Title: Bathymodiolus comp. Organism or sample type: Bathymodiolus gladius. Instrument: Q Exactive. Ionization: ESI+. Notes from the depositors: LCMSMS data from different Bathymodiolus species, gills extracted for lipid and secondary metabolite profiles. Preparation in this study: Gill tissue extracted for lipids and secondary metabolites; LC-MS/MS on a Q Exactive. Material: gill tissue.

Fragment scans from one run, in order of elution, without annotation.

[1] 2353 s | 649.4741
strong (>30%): 345.176
medium (5-30%): 59.050 343.163 346.180 347.193 363.188 365.205 383.217
weak (<5%): 89.060 95.086

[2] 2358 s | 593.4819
strong (>30%): 341.236 359.247
medium (5-30%): 91.058 321.141 323.225 342.240 360.250
weak (<5%): 139.015

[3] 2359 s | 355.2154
strong (>30%): 84.960
medium (5-30%): 102.971 341.236 355.215
weak (<5%): 120.981 323.224

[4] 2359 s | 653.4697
strong (>30%): 349.172
medium (5-30%): 57.071 95.086 347.170 348.176 350.180 351.189 367.183 369.200 387.211

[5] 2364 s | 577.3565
strong (>30%): 361.280 577.352
medium (5-30%): 90.977 343.272 497.282 531.246
weak (<5%): 184.074 362.283 505.332 532.243

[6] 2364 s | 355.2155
strong (>30%): 84.960 341.236
medium (5-30%): 91.058 102.971 120.981 323.224 355.215
weak (<5%): 57.071 262.253 285.010

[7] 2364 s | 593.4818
strong (>30%): 341.236 359.246
medium (5-30%): 67.083 81.071 91.058 139.015 318.316 321.142 323.225 342.240

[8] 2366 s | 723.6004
strong (>30%): 723.599
medium (5-30%): 66.962
weak (<5%): 59.050 66.966 90.977 239.961

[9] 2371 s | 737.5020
strong (>30%): 737.504
medium (5-30%): 90.977 601.053
weak (<5%): 59.050 240.778 241.076 321.074 345.178 351.225

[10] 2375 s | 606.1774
strong (>30%): 420.263 421.266 422.263
medium (5-30%): 319.301 336.324 402.252 404.250 418.254 419.268 423.264

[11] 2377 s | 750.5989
strong (>30%): 413.266
medium (5-30%): 301.141 414.270
weak (<5%): 59.050 67.054 90.977 189.016 295.961 410.102 507.729

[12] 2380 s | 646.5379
strong (>30%): 309.203
medium (5-30%): 59.050 89.060 502.490
weak (<5%): 90.977 101.060 310.207 360.326 520.507 521.515

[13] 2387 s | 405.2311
strong (>30%): 405.231
medium (5-30%): 84.960 102.971
weak (<5%): 120.981 256.878 300.868 336.800 345.211 362.281 373.205

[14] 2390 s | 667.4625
strong (>30%): 383.192
medium (5-30%): 161.096 203.179 245.226 287.237 319.262 351.165 364.780 369.177 384.195

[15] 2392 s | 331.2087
strong (>30%): 269.267 331.209
medium (5-30%): 98.985 258.877 268.263 270.270 284.856 302.867
weak (<5%): 240.866 303.869

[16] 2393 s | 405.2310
strong (>30%): 405.231
medium (5-30%): 84.960 102.971
weak (<5%): 120.981 256.880 300.869 345.211 361.136 362.283 373.206

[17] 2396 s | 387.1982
strong (>30%): 274.953 287.146 387.197
medium (5-30%): 60.082 149.023 212.953 247.094 256.942 263.090 321.142

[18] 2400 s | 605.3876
strong (>30%): 605.388
medium (5-30%): 90.977
weak (<5%): 234.012 235.247 236.841 346.835 397.173 420.260 422.261 423.265

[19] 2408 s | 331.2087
strong (>30%): 269.267 331.209
medium (5-30%): 98.985 258.877 268.263 270.270 284.856 302.867
weak (<5%): 240.866 303.867

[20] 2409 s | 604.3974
strong (>30%): 206.042 421.344
medium (5-30%): 90.977 418.266 420.264 422.262 422.348
weak (<5%): 59.050 80.949 345.178

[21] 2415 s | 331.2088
strong (>30%): 269.267 331.209
medium (5-30%): 98.985 258.877 268.263 270.270 284.856 302.867
weak (<5%): 240.867 303.868

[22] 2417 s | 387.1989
strong (>30%): 274.953 287.146 387.197
medium (5-30%): 60.082 149.023 212.953 247.094 256.942 263.089 321.141

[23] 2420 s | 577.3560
strong (>30%): 577.353
medium (5-30%): 90.977 497.276 531.236 532.233
weak (<5%): 272.873 453.252 487.322 498.283 505.330

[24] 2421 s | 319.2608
strong (>30%): 260.875 290.840 304.865
medium (5-30%): 67.005 67.009 228.839 261.876 272.830 286.855 291.843

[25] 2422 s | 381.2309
strong (>30%): 84.960 381.231
medium (5-30%): 102.971 340.798 347.174
weak (<5%): 97.102 120.981 272.874 345.158 365.183

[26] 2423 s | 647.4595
strong (>30%): 349.172 363.188
medium (5-30%): 59.050 245.227 263.237 331.163 348.177 361.190 362.192 367.184

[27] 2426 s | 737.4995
strong (>30%): 737.502
medium (5-30%): 59.050
weak (<5%): 90.977 251.109 377.962 463.256 504.155

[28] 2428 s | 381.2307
strong (>30%): 84.960 381.231
medium (5-30%): 102.971
weak (<5%): 120.981 340.798 345.157 347.173

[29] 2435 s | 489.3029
strong (>30%): 489.301
medium (5-30%): 336.804 445.269
weak (<5%): 176.992 334.805 362.781 366.777 377.186 409.229 446.272

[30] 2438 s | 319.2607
strong (>30%): 260.875 290.840 304.865
medium (5-30%): 228.839 242.865 261.877 272.830 286.854 291.841 305.866

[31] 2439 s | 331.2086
strong (>30%): 269.267 331.209
medium (5-30%): 98.985 258.877 268.263 270.270 284.856 302.867
weak (<5%): 240.867 303.867

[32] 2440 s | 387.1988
strong (>30%): 274.953 287.146 387.197
medium (5-30%): 60.082 149.023 212.953 247.094 256.942 263.089 321.141

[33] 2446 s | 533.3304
strong (>30%): 533.324
medium (5-30%): 90.977 336.804 338.802 343.161 345.178 362.783 364.780 453.257 487.324

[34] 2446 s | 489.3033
strong (>30%): 489.301
medium (5-30%): 409.229
weak (<5%): 176.992 334.804 336.803 338.801 362.783 364.779 445.270 446.270

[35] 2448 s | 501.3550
strong (>30%): 59.050 276.950 336.803 338.801 364.780
medium (5-30%): 117.091 272.874 274.872 334.806 362.783

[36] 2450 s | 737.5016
strong (>30%): 737.502
medium (5-30%): 90.977
weak (<5%): 59.050 69.071 78.080 107.858 145.020 316.057

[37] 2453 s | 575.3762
strong (>30%): 254.248 285.290 531.386
medium (5-30%): 70.066 529.370 530.240 532.389 547.380
weak (<5%): 90.977 469.185

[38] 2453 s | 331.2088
strong (>30%): 269.267 331.209
medium (5-30%): 98.985 258.877 268.263 270.270 302.867
weak (<5%): 240.866 284.856 303.868

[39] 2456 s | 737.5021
strong (>30%): 737.502
medium (5-30%): 67.057
weak (<5%): 59.050 67.060 89.060 90.977 339.292 340.250 362.781 499.909

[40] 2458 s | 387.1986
strong (>30%): 274.953 287.146 387.197
medium (5-30%): 57.071 149.023 212.952 247.094 256.942 263.089 321.142

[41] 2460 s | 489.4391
strong (>30%): 489.439
weak (<5%): 409.226

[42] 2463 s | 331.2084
strong (>30%): 269.267 331.209
medium (5-30%): 98.985 258.877 268.264 270.270 284.856 302.867
weak (<5%): 240.866 303.868

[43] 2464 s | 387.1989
strong (>30%): 274.953 287.146 387.197
medium (5-30%): 59.050 149.023 212.952 247.094 256.943 263.089 321.141

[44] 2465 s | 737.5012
strong (>30%): 737.502
weak (<5%): 59.050 90.978 111.003 133.925 164.136 184.074 486.677 727.432

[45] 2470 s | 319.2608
strong (>30%): 260.875 290.840 304.865
medium (5-30%): 180.864 228.841 242.864 261.876 286.855 291.841 305.866

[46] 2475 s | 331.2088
strong (>30%): 269.267 331.209
medium (5-30%): 98.985 258.877 268.264 270.270 284.856 302.867
weak (<5%): 240.866 303.867

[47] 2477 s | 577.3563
strong (>30%): 577.353
medium (5-30%): 90.977 497.283 533.377
weak (<5%): 59.050 220.935 345.178 362.775 531.242 532.236

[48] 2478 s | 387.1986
strong (>30%): 274.953 287.146 387.197
medium (5-30%): 60.082 149.023 212.952 247.094 256.942 263.088 321.141

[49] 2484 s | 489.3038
strong (>30%): 489.301
weak (<5%): 334.804 336.803 338.801 340.798 362.782 364.780 377.186 409.230 445.273

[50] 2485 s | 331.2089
strong (>30%): 269.267 331.209
medium (5-30%): 98.985 258.877 268.263 270.270 284.856 302.867
weak (<5%): 240.866 303.868

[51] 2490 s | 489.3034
strong (>30%): 489.300
weak (<5%): 176.992 336.802 338.799 340.797 362.779 364.778 366.776 409.228 445.269

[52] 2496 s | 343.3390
strong (>30%): 93.037 282.243
medium (5-30%): 75.027 77.042 91.058 105.073 274.872 282.279 283.246 333.249

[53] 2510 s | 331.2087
strong (>30%): 269.267 331.209
medium (5-30%): 98.985 258.877 268.263 270.270 284.856 302.867
weak (<5%): 240.866 303.867

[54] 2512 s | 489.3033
strong (>30%): 489.301
weak (<5%): 176.992 334.805 336.804 338.800 340.798 362.783 364.780 409.228 445.268

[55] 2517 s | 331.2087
strong (>30%): 269.267 331.209
medium (5-30%): 98.985 258.877 268.264 270.270 284.856 302.867
weak (<5%): 240.867 303.868

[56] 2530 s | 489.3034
strong (>30%): 489.301
weak (<5%): 89.060 90.977 336.803 338.800 340.797 362.782 366.775 409.228 445.270

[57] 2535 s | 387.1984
strong (>30%): 274.953 287.146 387.197
medium (5-30%): 57.071 149.023 212.952 247.094 256.942 263.089 321.141

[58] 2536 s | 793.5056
strong (>30%): 793.507
medium (5-30%): 59.050 66.965 481.277 681.382
weak (<5%): 89.060 90.977 97.945 184.074 535.325

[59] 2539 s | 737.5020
strong (>30%): 737.502
medium (5-30%): 90.977
weak (<5%): 59.050 84.935 85.921 127.938 143.875 528.760

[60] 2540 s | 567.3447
strong (>30%): 567.348
medium (5-30%): 57.071 85.102 89.060 113.900 304.863 314.114 345.175 347.175 507.317
